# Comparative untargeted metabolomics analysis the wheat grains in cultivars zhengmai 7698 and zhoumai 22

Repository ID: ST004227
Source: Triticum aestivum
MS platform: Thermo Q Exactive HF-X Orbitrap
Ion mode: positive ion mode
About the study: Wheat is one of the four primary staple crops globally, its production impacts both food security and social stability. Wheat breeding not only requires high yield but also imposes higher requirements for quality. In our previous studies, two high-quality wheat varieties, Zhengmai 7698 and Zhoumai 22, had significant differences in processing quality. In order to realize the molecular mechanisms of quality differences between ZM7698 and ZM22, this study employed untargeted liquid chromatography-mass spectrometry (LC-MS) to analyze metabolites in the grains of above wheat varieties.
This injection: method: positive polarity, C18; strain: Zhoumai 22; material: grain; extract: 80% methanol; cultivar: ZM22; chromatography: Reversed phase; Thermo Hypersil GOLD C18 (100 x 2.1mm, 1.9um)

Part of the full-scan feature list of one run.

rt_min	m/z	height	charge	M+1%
10.94	430.914	2.3e7	-	-
10.94	647.449	1.4e7	1	45
10.94	916.708	1.1e7	-	-
10.94	566.888	1.0e7	-	-
10.94	634.876	8.7e6	-	-
10.94	702.863	8.7e6	-	-
10.94	669.469	8.3e6	-	-
10.94	776.536	4.4e6	-	-
10.94	838.838	3.8e6	-	-
10.95	358.308	1.5e7	-	-
10.95	498.901	1.3e7	-	-
10.95	1125.764	6.8e6	-	-
10.95	949.710	5.6e6	1	55
10.95	423.325	4.8e6	-	-
10.95	336.326	4.6e6	-	-
10.96	298.310	4.0e6	-	-
10.97	775.532	9.3e6	-	-
10.98	1279.952	2.3e7	-	-
10.98	359.292	1.1e7	1	27
10.98	1055.743	8.6e6	1	70
10.98	1281.968	6.7e6	1	77
10.98	256.079	5.7e6	-	-
10.98	1126.768	4.3e6	1	74
10.98	1016.475	4.1e6	-	-
10.99	495.266	9.0e6	1	36
10.99	708.512	8.7e6	1	53
10.99	776.579	6.2e6	1	41
10.99	1325.900	5.9e6	1	118
10.99	479.313	5.1e6	-	-
11.00	753.423	2.1e7	1	53
11.00	551.328	1.5e7	1	40
11.00	864.652	1.4e7	1	65
11.00	1342.926	1.0e7	1	85
11.00	670.411	6.9e6	1	46
11.00	770.850	6.0e6	-	-
11.00	149.761	5.7e6	-	-
11.00	149.873	5.6e6	-	-
11.00	1305.968	4.6e6	1	73
11.01	680.480	1.0e7	1	38
11.01	666.464	9.1e6	-	-
11.01	855.499	6.6e6	-	-
11.01	1402.970	5.1e6	1	77
11.02	449.303	1.7e7	1	37
11.02	811.603	1.0e7	-	-
11.02	1109.732	7.5e6	1	85
11.02	852.474	4.7e6	1	42
11.03	995.591	8.9e6	1	49
11.04	1309.811	4.9e6	1	117
11.05	810.598	2.2e7	-	-
11.05	625.381	8.7e6	1	35
11.05	478.287	3.8e6	2	58
11.06	647.363	2.7e7	1	45
11.06	1280.958	1.0e7	-	-
11.06	104.398	7.9e6	-	-
11.06	349.310	7.2e6	1	33
11.06	832.582	6.1e6	1	54
11.06	877.481	5.4e6	1	52
11.06	503.443	4.7e6	-	-
11.06	104.509	4.3e6	-	-
11.06	947.694	4.2e6	1	59
11.07	362.926	1.6e7	-	-
11.07	645.470	1.3e7	1	41
11.07	951.725	1.0e7	1	57
11.07	342.116	8.9e6	1	18
11.07	655.468	7.8e6	1	48
11.07	104.400	6.0e6	-	-
11.07	586.517	5.1e6	1	48
11.09	803.537	5.0e6	-	-
11.10	629.475	8.3e6	1	38
11.10	776.232	5.0e6	-	-
11.10	777.233	4.5e6	-	-
11.11	781.187	1.7e7	1	68
11.11	646.258	6.2e6	-	-
11.12	797.517	2.2e7	1	50
11.12	696.540	4.8e6	-	-
11.12	836.540	4.1e6	1	50
11.15	423.323	4.3e6	-	-
11.16	577.518	1.6e7	1	42
11.16	163.013	1.4e7	-	-
11.16	435.323	7.3e6	1	31
11.16	702.320	4.2e6	-	-
11.17	373.269	8.3e6	1	20
11.18	590.196	6.0e6	-	-
11.18	815.526	4.9e6	1	46
11.18	669.470	4.8e6	1	50
11.19	320.292	7.6e6	-	-
11.19	906.760	5.5e6	-	-
11.20	298.310	6.8e6	1	26
11.20	106.840	4.4e6	-	-
11.21	1199.772	8.8e6	1	61
11.21	397.383	6.8e6	1	34
11.21	631.493	4.1e6	-	-
11.21	655.492	2.9e7	1	51
11.21	905.757	8.6e6	-	-
11.21	183.063	6.7e6	-	-
11.21	157.084	4.5e6	-	-
11.21	237.079	3.7e6	-	-
11.22	375.326	1.3e7	1	22
11.22	768.553	4.4e6	1	49
11.23	772.584	2.0e7	1	43
11.23	1063.778	1.1e7	1	77
11.23	573.488	4.5e6	-	-
11.23	754.536	4.2e6	1	68
11.23	601.192	4.2e6	-	-
11.23	533.205	4.0e6	-	-
11.23	913.689	3.8e6	-	-
11.24	917.719	2.9e7	-	-
11.24	817.521	2.2e7	1	51
11.24	601.519	2.1e7	1	45
11.24	730.538	1.7e7	1	43
11.24	465.217	1.6e7	1	20
11.24	814.631	1.3e7	1	55
11.24	172.094	9.5e6	-	-
11.24	647.485	9.1e6	1	39
11.24	794.567	8.5e6	1	51
11.24	782.283	8.5e6	1	31
11.24	752.519	7.5e6	1	56
11.24	927.725	7.4e6	1	52
11.24	387.278	6.6e6	-	-
11.24	851.712	6.1e6	1	70
11.24	597.487	6.0e6	-	-
11.24	409.260	4.7e6	2	50
11.24	684.649	4.2e6	1	49
11.24	636.556	4.1e6	1	44
11.25	337.273	2.7e7	1	23
11.25	397.230	1.7e7	1	20
11.25	796.593	1.3e7	1	43
11.25	403.327	1.1e7	1	30
11.25	355.251	7.3e6	-	-
11.25	869.536	4.9e6	1	60
11.25	669.179	4.6e6	-	-
11.26	931.699	1.1e7	1	64
11.26	805.579	1.1e7	-	-
11.26	907.696	7.2e6	1	66
11.26	919.728	5.9e6	1	34
11.26	836.613	5.2e6	1	56
11.26	177.055	5.0e6	-	-
11.27	734.569	2.1e7	1	46
11.27	965.744	5.7e6	1	68
11.28	819.526	3.8e6	-	-
11.29	740.522	1.8e7	1	46
11.29	307.282	1.2e7	-	-
11.29	645.470	1.1e7	1	39
11.29	441.334	8.7e6	1	32
11.30	634.540	8.8e6	1	44
11.30	601.423	7.1e6	-	-
11.30	197.079	6.3e6	-	-
11.30	451.318	5.0e6	-	-
11.30	573.412	3.9e6	-	-
11.31	601.481	4.1e6	1	35
11.32	655.468	1.4e7	1	43
11.32	633.509	7.1e6	1	51
11.32	706.632	6.4e6	1	54
11.33	566.570	2.8e7	1	21
11.33	689.474	6.5e6	1	35
11.33	786.493	4.4e6	-	-
11.34	852.473	7.2e6	-	-
11.34	447.323	6.8e6	1	32
11.34	204.957	6.6e6	-	-
11.35	425.341	6.8e6	1	34
11.35	833.539	4.6e6	1	62
11.35	920.460	3.8e6	1	60
11.36	918.723	1.8e7	-	-
11.36	272.944	8.2e6	-	-
11.36	603.521	8.0e6	1	45
11.36	1152.107	4.3e6	1	79
11.36	778.551	4.1e6	-	-
11.37	911.730	2.5e7	1	65
11.37	967.630	1.8e7	1	52
11.37	647.558	1.1e7	1	44
11.37	441.297	8.5e6	-	-
11.38	669.542	9.4e6	1	49
11.38	719.463	4.3e6	1	44
11.38	955.597	4.0e6	-	-
11.39	437.339	6.3e6	-	-
11.40	137.066	5.9e6	-	-
11.40	615.461	4.5e6	1	48
11.41	766.580	9.7e6	1	47
11.41	953.740	6.0e6	1	60
11.42	756.552	1.0e7	1	53
11.42	133.002	7.1e6	-	-
11.42	449.339	7.0e6	1	33
11.42	355.259	3.8e6	-	-
11.42	769.496	3.8e6	1	45
11.43	848.539	2.4e7	1	47
11.43	721.478	6.3e6	1	41
11.43	111.021	6.3e6	-	-
11.44	925.710	7.0e6	1	62
11.44	796.521	6.5e6	1	46
11.44	690.637	5.9e6	-	-
11.45	166.061	4.4e6	-	-
11.46	288.922	1.8e7	-	-
11.46	220.935	1.7e7	-	-
11.46	105.040	7.9e6	-	-
11.46	381.268	6.4e6	1	29
11.46	119.056	4.5e6	-	-
11.47	141.031	1.2e7	-	-
11.47	411.325	9.2e6	1	36
11.47	432.300	6.7e6	-	-
11.47	593.598	6.1e6	1	41
